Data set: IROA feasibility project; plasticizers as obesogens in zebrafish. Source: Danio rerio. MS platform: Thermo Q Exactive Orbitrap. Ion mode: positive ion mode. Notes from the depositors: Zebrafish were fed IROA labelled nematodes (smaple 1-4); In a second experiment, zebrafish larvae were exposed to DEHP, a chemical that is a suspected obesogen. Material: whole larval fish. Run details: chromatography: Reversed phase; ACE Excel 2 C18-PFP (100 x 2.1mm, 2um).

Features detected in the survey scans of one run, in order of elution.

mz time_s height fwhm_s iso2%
265.082 552 6.3e4 2 -
77.999 552 5.5e4 64 -
199.130 553 8.4e4 3 -
89.507 553 2.0e5 3 -
90.507 553 6.1e4 2 -
227.128 553 5.6e4 4 -
277.141 554 6.0e4 2 -
209.117 554 4.6e4 3 -
153.091 554 6.8e4 5 -
134.546 554 6.5e4 2 -
219.137 554 6.4e4 3 -
143.552 554 2.7e5 2 -
125.096 554 2.7e5 2 -
143.106 554 9.7e4 3 -
268.085 554 7.8e4 2 -
251.185 554 5.1e4 2 -
175.573 554 4.7e4 2 -
102.006 555 9.0e4 6 -
211.094 555 6.8e4 2 -
293.076 555 5.5e4 2 -
83.517 555 8.5e4 11 -
89.507 556 2.1e5 5 -
82.022 557 2.0e5 8 -
90.503 557 9.6e4 3 -
109.101 558 1.5e5 3 -
155.106 558 1.3e5 3 -
127.112 558 9.8e4 3 -
195.099 558 9.2e4 3 -
173.117 558 6.5e4 2 -
279.119 558 2.5e5 3 -
147.062 558 5.0e4 3 -
274.164 558 1.3e5 3 -
99.014 558 8.5e4 32 -
295.094 558 5.4e4 4 -
257.137 559 5.6e4 4 -
267.120 559 8.8e4 5 -
98.014 560 9.9e4 226 -
208.039 560 9.6e4 89 -
131.533 560 5.5e4 1 -
102.060 561 1.1e5 6 -
90.548 561 9.9e4 15 -
205.059 561 9.0e4 2 -
82.022 561 2.1e5 1 -
102.062 562 1.3e5 4 -
90.503 562 9.7e4 10 -
209.157 562 7.4e4 3 -
139.075 562 5.5e4 3 -
236.185 562 2.4e5 3 -
73.065 562 2.4e5 4 -
144.559 562 1.3e5 3 -
156.067 562 1.1e5 3 -
83.037 562 6.8e4 19 -
135.554 562 6.6e4 4 -
172.152 562 5.6e4 4 -
159.065 562 4.7e4 2 -
201.112 563 9.0e4 4 -
73.532 563 7.3e4 2 -
89.507 563 2.1e5 4 -
185.023 563 1.7e5 174 -
222.170 563 9.0e4 4 -
102.007 563 9.6e4 12 -
256.168 563 4.8e4 3 -
82.022 564 2.0e5 2 -
90.550 564 7.5e4 5 -
110.522 564 1.4e5 158 -
246.169 565 4.8e4 2 -
89.507 565 2.0e5 3 -
251.124 565 1.5e5 2 -
251.162 565 1.5e5 2 -
211.169 565 6.3e4 2 -
229.143 565 5.4e4 3 -
83.517 565 8.2e4 2 -
82.022 566 2.0e5 3 -
70.514 566 5.4e4 6 -
73.532 566 8.1e4 4 -
83.517 567 7.8e4 2 -
90.507 567 6.8e4 4 -
267.120 567 2.2e5 3 -
262.165 567 6.8e4 3 -
90.507 568 8.1e4 12 -
127.075 568 6.9e4 3 -
216.159 569 1.3e5 2 -
198.149 569 8.6e4 2 -
384.295 569 7.7e4 4 -
367.269 569 6.4e4 5 -
102.006 569 1.0e5 8 -
345.226 569 8.9e4 2 -
389.251 569 6.4e4 5 -
82.022 569 2.1e5 5 -
239.125 569 1.6e5 5 -
183.101 569 6.2e4 9 -
83.517 570 8.1e4 3 -
73.532 570 7.3e4 4 -
89.507 570 2.0e5 4 -
123.040 570 5.7e4 139 -
141.091 571 1.2e5 13 -
184.115 571 9.8e4 4 -
89.507 571 1.9e5 2 -
327.217 572 6.2e4 3 -
90.549 572 9.2e4 3 -
102.062 572 8.8e4 3 -
73.532 572 7.7e4 3 -
94.546 572 9.8e4 90 -
83.517 572 8.0e4 3 -
82.022 573 2.2e5 2 -
106.029 573 6.1e4 74 -
214.122 573 4.6e4 3 -
102.061 573 1.0e5 6 -
111.522 573 7.7e4 192 -
184.123 573 5.6e4 32 -
96.526 573 5.1e4 88 -
130.522 573 6.4e4 86 -
70.514 573 5.0e4 6 -
82.022 574 2.2e5 3 -
97.991 574 1.7e5 223 -
89.507 574 2.0e5 3 -
73.532 575 7.1e4 1 -
227.128 575 5.1e4 6 -
70.514 575 4.8e4 9 -
130.159 576 5.4e4 3 -
90.504 576 9.4e4 8 -
73.532 576 6.1e4 1 -
240.193 576 7.0e4 2 -
174.185 577 1.3e5 2 -
179.106 577 5.4e4 4 -
102.007 577 9.5e4 4 -
103.037 577 6.8e4 89 -
349.113 577 5.1e4 2 -
305.123 577 1.7e5 3 -
73.532 577 7.5e4 2 -
82.022 578 2.3e5 9 -
90.507 578 7.5e4 6 -
281.135 579 4.7e4 4 -
89.507 580 1.9e5 5 -
161.096 580 1.2e5 3 -
73.532 580 7.7e4 4 -
83.517 580 8.4e4 2 -
83.037 580 7.3e4 6 -
90.503 581 9.2e4 9 -
109.042 581 6.2e4 89 -
147.062 581 1.3e5 17 -
89.507 582 2.0e5 7 -
109.022 582 1.0e5 127 -
125.096 582 6.7e4 11 -
295.150 582 1.9e5 2 -
143.106 582 7.6e4 4 -
214.122 582 6.5e4 3 -
281.100 582 4.8e4 2 -
155.106 583 1.5e5 19 -
297.166 583 5.1e4 5 -
233.175 583 1.8e5 4 -
176.107 583 6.3e4 3 -
135.554 583 4.9e4 13 -
255.156 583 1.6e5 4 -
325.160 584 1.3e5 3 -
90.549 584 9.2e4 13 -
253.141 584 6.0e4 5 -
337.161 584 4.9e4 5 -
337.126 584 4.9e4 3 -
155.090 584 4.6e4 2 -
83.517 585 8.6e4 3 -
369.189 586 1.1e5 4 -
73.532 586 8.2e4 3 -
82.022 586 2.1e5 4 -
91.524 586 1.1e5 3 -
135.080 586 8.4e4 3 -
211.097 587 1.4e5 2 -
149.059 587 1.3e5 2 -
102.061 587 9.3e4 13 -
90.507 587 7.3e4 7 -
197.117 588 5.5e4 4 -
83.517 589 8.2e4 3 -
129.091 589 9.2e4 3 -
109.101 590 9.8e4 18 -
157.122 590 9.2e4 3 -
295.151 590 1.2e5 3 -
83.517 590 8.3e4 2 -
83.037 590 6.6e4 4 -
215.127 590 5.8e4 3 -
73.532 590 6.7e4 3 -
82.022 590 2.1e5 6 -
102.006 590 8.8e4 4 -
70.514 591 4.8e4 10 -
90.504 591 8.9e4 9 -
173.117 591 8.3e4 5 -
203.127 592 2.1e5 2 -
185.116 592 2.0e5 3 -
162.067 592 1.4e5 2 -
139.111 592 7.1e4 5 -
150.559 592 4.7e4 2 -
171.138 593 8.1e4 3 -
153.127 593 7.1e4 2 -
83.037 594 5.1e4 1 -
381.188 594 7.8e4 7 -
123.116 594 5.2e4 3 -
82.019 594 4.6e4 6 -
89.507 595 1.9e5 8 -
102.062 595 9.3e4 4 -
99.014 595 6.6e4 6 -
102.532 595 2.2e5 197 -
102.007 595 9.8e4 10 -
111.537 595 9.7e4 197 -
83.517 595 8.7e4 9 -
442.336 596 8.4e4 5 -
73.532 596 7.5e4 4 -
99.014 596 6.9e4 13 -
325.161 596 4.6e4 5 -
91.524 596 1.1e5 13 -
83.037 596 5.7e4 6 -
82.022 596 2.2e5 2 -
89.507 596 1.9e5 5 -
90.506 597 8.2e4 4 -
90.550 597 8.2e4 3 -
205.158 597 8.0e4 4 -
327.216 597 6.2e4 2 -
325.124 597 4.5e4 3 -
263.161 597 1.5e5 3 -
223.169 598 2.5e5 4 -
143.064 598 4.8e4 3 -
222.146 598 4.7e4 8 -
349.140 598 5.8e4 2 -
293.076 598 1.7e5 2 -
90.549 599 9.5e4 10 -
152.016 599 7.8e4 5 -
90.503 599 6.5e4 4 -
295.151 599 4.7e4 2 -
185.627 600 5.1e4 5 -
139.018 600 1.7e5 172 -
200.164 600 6.7e4 7 -
77.038 600 6.1e4 1 -
152.046 600 1.8e5 3 -
361.106 600 1.4e5 4 -
402.132 600 8.4e4 4 -
143.106 600 5.8e4 4 -
245.546 600 3.0e5 2 -
131.031 600 2.6e5 3 -
132.512 600 1.4e5 3 -
221.093 600 1.2e5 2 -
327.192 600 8.2e4 3 -
185.088 600 5.6e4 3 -
152.036 600 5.6e4 3 -
323.055 600 5.4e4 3 -
261.054 600 5.3e4 3 -
445.089 600 5.2e4 2 -
100.529 600 5.0e4 5 -
208.060 601 1.4e5 2 -
118.065 601 1.0e5 2 -
140.538 601 7.3e4 3 -
366.084 601 6.6e4 3 -
629.204 601 5.3e4 2 -
91.054 601 1.4e5 2 -
385.606 601 1.1e5 2 -
164.069 601 1.1e5 3 -
77.038 601 1.1e5 2 -
113.036 601 1.0e5 3 -
607.223 601 3.1e5 2 -
111.541 601 2.9e5 4 -
107.048 601 2.6e5 2 -
150.523 601 2.1e5 3 -
305.044 601 2.1e5 3 -
201.054 601 2.0e5 2 -
248.052 601 2.0e5 2 -
357.574 601 2.0e5 2 -
172.058 601 1.9e5 3 -
160.550 601 1.8e5 2 -
601.208 601 1.7e5 2 -
413.640 601 1.5e5 2 -
326.096 601 1.5e5 2 -
320.088 601 1.4e5 2 -
273.075 601 1.3e5 2 -
585.239 601 1.2e5 2 -
401.101 601 1.2e5 2 -
121.065 601 1.1e5 2 -
882.326 601 1.1e5 2 -
346.069 601 9.6e4 3 -
108.536 601 9.0e4 3 -
194.052 601 8.9e4 3 -
501.155 601 8.3e4 2 -
164.028 601 7.8e4 3 -
582.235 601 7.5e4 2 -
143.555 601 6.2e4 3 -
181.825 601 5.8e4 2 -
441.671 601 5.5e4 2 -
152.561 601 1.8e5 3 -
141.518 601 1.6e5 3 -
143.031 601 8.4e4 3 -
133.101 601 6.4e4 19 -
120.056 601 6.1e4 3 -
160.530 601 5.3e4 1 -
140.528 601 4.8e4 2 -
151.112 601 1.7e5 22 -
155.022 601 8.8e4 2 -
175.536 601 8.5e4 3 -
186.148 601 5.9e4 15 -
84.057 601 5.2e4 3 -
164.047 601 4.7e4 2 -
159.530 602 1.1e5 3 -
89.507 602 1.5e5 2 -
252.156 602 1.3e5 2 -
99.055 602 1.1e5 540 -
209.115 602 9.1e4 3 -
102.062 602 7.2e4 3 -
230.175 603 2.0e5 2 -
169.122 603 1.9e5 20 -
155.106 603 1.6e5 4 -
212.164 603 1.2e5 2 -
265.081 603 9.3e4 4 -
109.101 603 4.6e4 4 -
89.507 603 1.6e5 1 -
187.133 603 6.0e4 2 -
110.522 604 1.3e5 83 -
162.076 604 1.8e5 2 -
119.086 604 6.1e4 8 -
90.549 604 8.0e4 7 -
123.040 604 5.0e4 62 -
223.169 605 1.5e5 3 -
263.161 605 1.4e5 3 -
216.195 605 8.0e4 2 -
83.517 605 7.4e4 4 -
152.947 605 5.4e4 50 -
238.178 605 6.9e4 2 -
353.222 605 5.6e4 3 -
158.190 605 5.2e4 3 -
191.104 605 2.1e5 13 -
89.507 605 1.9e5 10 -
237.109 605 8.3e4 3 -
90.502 605 6.6e4 5 -
73.532 606 7.7e4 7 -
307.091 606 7.6e4 2 -
70.514 606 4.6e4 4 -
112.018 606 3.1e5 226 -
323.145 606 1.1e5 4 -
82.022 606 2.0e5 7 -
385.182 606 5.7e4 3 -
313.162 606 5.0e4 7 -
377.185 607 1.8e5 3 -
83.037 607 5.3e4 8 -
102.007 608 1.0e5 8 -
295.151 608 5.8e4 3 -
90.507 608 7.6e4 11 -
225.112 608 6.6e4 2 -
109.042 608 6.0e4 51 -
162.076 609 1.4e5 2 -
116.071 609 4.6e4 11 -
102.061 609 1.0e5 36 -
106.029 609 5.3e4 83 -
193.973 610 4.6e4 51 -
82.022 610 2.1e5 5 -
323.145 610 1.5e5 3 -
73.532 610 7.4e4 2 -
353.156 610 5.3e4 2 -
318.190 610 4.7e4 3 -
311.146 611 2.0e5 3 -
213.146 611 3.4e5 3 -
191.164 611 2.5e5 2 -
73.532 611 7.2e4 3 -
99.014 612 5.5e4 2 -
104.532 612 4.6e4 51 -
82.022 613 2.4e5 15 -
102.006 613 1.0e5 17 -
90.502 613 8.3e4 5 -
83.517 613 8.0e4 4 -
97.534 613 4.7e4 51 -
92.522 614 3.7e5 82 -
83.037 614 5.8e4 6 -
89.507 614 1.6e5 1 -
369.189 614 7.8e4 3 -
171.138 614 5.5e4 3 -
337.162 616 6.5e4 2 -
313.162 616 6.1e4 7 -
89.507 616 1.7e5 2 -
95.044 616 1.2e5 175 -
73.532 617 7.5e4 7 -
397.183 617 4.8e4 5 -
156.042 617 1.5e5 50 -
90.550 617 7.6e4 8 -
221.092 618 8.7e4 2 -
90.505 618 7.6e4 7 -
102.062 618 8.9e4 4 -
89.507 619 1.7e5 3 -
99.014 619 7.4e4 10 -
70.514 619 4.7e4 19 -
119.086 619 8.5e4 5 -
165.091 619 5.5e4 6 -
89.507 621 1.7e5 4 -
500.379 621 9.1e4 5 -
73.532 621 7.3e4 2 -
227.128 621 5.6e4 3 -
211.133 622 4.7e4 6 -
83.517 623 8.4e4 2 -
82.019 623 4.7e4 20 -
99.014 623 6.0e4 7 -
381.188 623 8.2e4 4 -
277.128 623 5.5e4 2 -
90.507 624 6.4e4 3 -
427.264 624 6.4e4 2 -
387.274 624 6.5e4 2 -
291.217 624 1.3e5 4 -
90.505 624 7.9e4 16 -
313.199 625 1.1e5 5 -
